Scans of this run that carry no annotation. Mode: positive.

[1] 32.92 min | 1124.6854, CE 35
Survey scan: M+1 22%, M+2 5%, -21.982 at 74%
m/z,相対強度 (%)
863.591,3
864.564,2
898.529,2
994.534,7
995.708,7
1037.661,3
1038.702,4
1065.659,92
1066.617,100
1067.575,2
1095.617,3
1096.675,4
1105.650,21
1106.648,25

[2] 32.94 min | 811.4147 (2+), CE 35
m/z,相対強度 (%)
456.177,2
665.834,7
666.452,8
680.057,53
680.941,9
722.655,14
723.500,3
727.674,5
728.603,3
736.595,100
737.496,21
788.187,18
789.053,4
793.270,7
794.047,6
801.706,6
994.398,3
995.460,3
1065.485,7
1066.462,5
1164.551,17
1165.585,12
1166.486,4
1221.517,6
1222.559,5
1223.596,3

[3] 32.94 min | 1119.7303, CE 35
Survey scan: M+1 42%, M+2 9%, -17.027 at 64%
m/z,相対強度 (%)
412.501,5
472.008,3
480.315,8
567.243,2
599.827,3
635.835,18
647.458,11
673.022,11
704.271,5
732.696,11
736.505,5
740.197,7
779.370,2
793.309,15
794.432,21
795.276,86
817.989,11
819.364,5
893.463,6
919.527,6
921.577,3
930.527,16
949.574,2
955.495,13
956.236,3
957.350,100
1055.127,10
1065.314,11
1083.658,9
1091.491,4
1100.201,10
1101.878,4

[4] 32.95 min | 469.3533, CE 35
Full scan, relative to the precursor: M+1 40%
m/z,相対強度 (%)
199.172,20
230.270,14
231.168,26
251.042,21
257.111,18
263.159,16
305.064,34
311.312,14
335.244,10
342.154,17
357.102,17
359.774,34
369.408,17
383.351,21
387.922,17
411.374,48
423.294,25
425.252,80
427.831,13
433.112,51
441.365,52
446.846,75
451.181,52
452.046,12
453.967,100

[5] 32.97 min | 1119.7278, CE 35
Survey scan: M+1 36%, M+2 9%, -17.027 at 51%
m/z,相対強度 (%)
624.468,5
670.242,3
673.038,6
704.548,8
705.431,5
720.414,6
778.448,5
793.420,13
794.444,61
795.440,68
796.255,19
819.608,7
836.386,10
861.576,3
901.494,14
902.912,4
909.492,8
921.571,12
938.984,14
939.592,6
955.107,3
956.431,51
957.271,100
1046.769,8
1049.116,3
1065.572,4
1101.450,14

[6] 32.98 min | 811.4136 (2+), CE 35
m/z,相対強度 (%)
308.266,4
456.193,3
538.239,2
555.217,2
665.849,9
666.622,14
671.579,2
680.199,73
680.974,13
681.758,3
722.669,15
723.536,5
727.876,6
728.527,3
736.435,67
737.107,100
788.237,26
788.982,9
793.299,5
794.174,8
801.798,7
994.478,5
995.537,3
996.401,2
1065.523,8
1066.502,9
1067.651,3
1164.543,15
1165.532,21
1166.517,5
1221.510,7
1222.488,10
1223.600,2
1358.584,2

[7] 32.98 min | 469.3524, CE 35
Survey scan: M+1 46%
m/z,相対強度 (%)
155.084,83
193.220,11
213.149,13
217.098,21
227.910,16
231.236,45
245.091,44
271.939,15
284.306,55
293.102,27
296.826,20
300.829,13
311.129,19
315.286,38
333.210,34
340.115,5
357.068,9
389.202,19
392.886,29
405.303,7
408.959,14
411.346,30
413.273,24
415.962,25
423.056,17
424.169,56
427.716,58
430.977,7
435.367,40
436.149,30
439.105,32
443.973,7
451.401,100
452.880,20
454.010,56
455.290,24

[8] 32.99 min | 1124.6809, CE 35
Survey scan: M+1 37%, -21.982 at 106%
m/z,相対強度 (%)
863.490,2
994.592,4
995.648,7
1037.669,3
1038.653,3
1065.653,59
1066.620,100
1096.772,3
1105.705,13
1106.650,25

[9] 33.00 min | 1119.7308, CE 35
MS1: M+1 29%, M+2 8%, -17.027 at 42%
m/z,相対強度 (%)
579.290,6
705.394,5
706.237,4
707.062,4
744.123,7
781.563,13
792.727,15
793.442,18
794.269,27
795.078,82
796.740,4
799.184,21
885.380,5
902.452,7
920.368,5
921.613,14
922.301,15
945.057,7
954.163,9
955.485,7
956.536,19
957.399,100
1087.786,14
1091.594,36
1101.500,21

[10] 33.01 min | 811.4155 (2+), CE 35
m/z,相対強度 (%)
438.982,3
665.765,4
666.435,17
680.245,45
681.001,12
722.910,15
728.158,9
736.529,38
737.234,100
788.511,24
793.242,4
794.010,8
801.971,5
995.496,5
1065.408,7
1066.475,7
1164.646,13
1165.605,15
1166.526,6
1221.308,2
1222.487,8
1223.602,3

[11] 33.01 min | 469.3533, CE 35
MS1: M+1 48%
m/z,相対強度 (%)
155.808,41
166.140,25
213.084,20
217.022,72
219.208,45
224.989,63
263.222,30
267.159,17
278.316,34
289.280,50
331.107,26
347.087,14
353.205,18
377.057,35
381.152,50
384.821,14
395.281,20
409.306,96
413.181,68
427.981,100
440.392,79
451.140,79
451.941,44
454.993,31

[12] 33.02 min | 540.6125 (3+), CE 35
m/z,相対強度 (%)
180.212,17
186.027,13
190.752,22
317.020,17
327.127,4
344.979,24
360.530,27
408.533,46
411.011,20
425.418,12
442.141,15
455.180,28
466.627,100
477.311,6
480.776,67
491.328,94
495.964,16
506.791,15
509.065,6
522.472,46
523.202,11
525.991,6
641.989,19
677.084,17
679.313,13
872.334,7

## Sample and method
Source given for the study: Brassica oleracea var. capitata
Mass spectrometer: LTQ-FT (Thermo Fisher Scientific)
This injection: cultivar: K7-705; organism: Brassica oleracea var. capitata; tissue: leaf
Project: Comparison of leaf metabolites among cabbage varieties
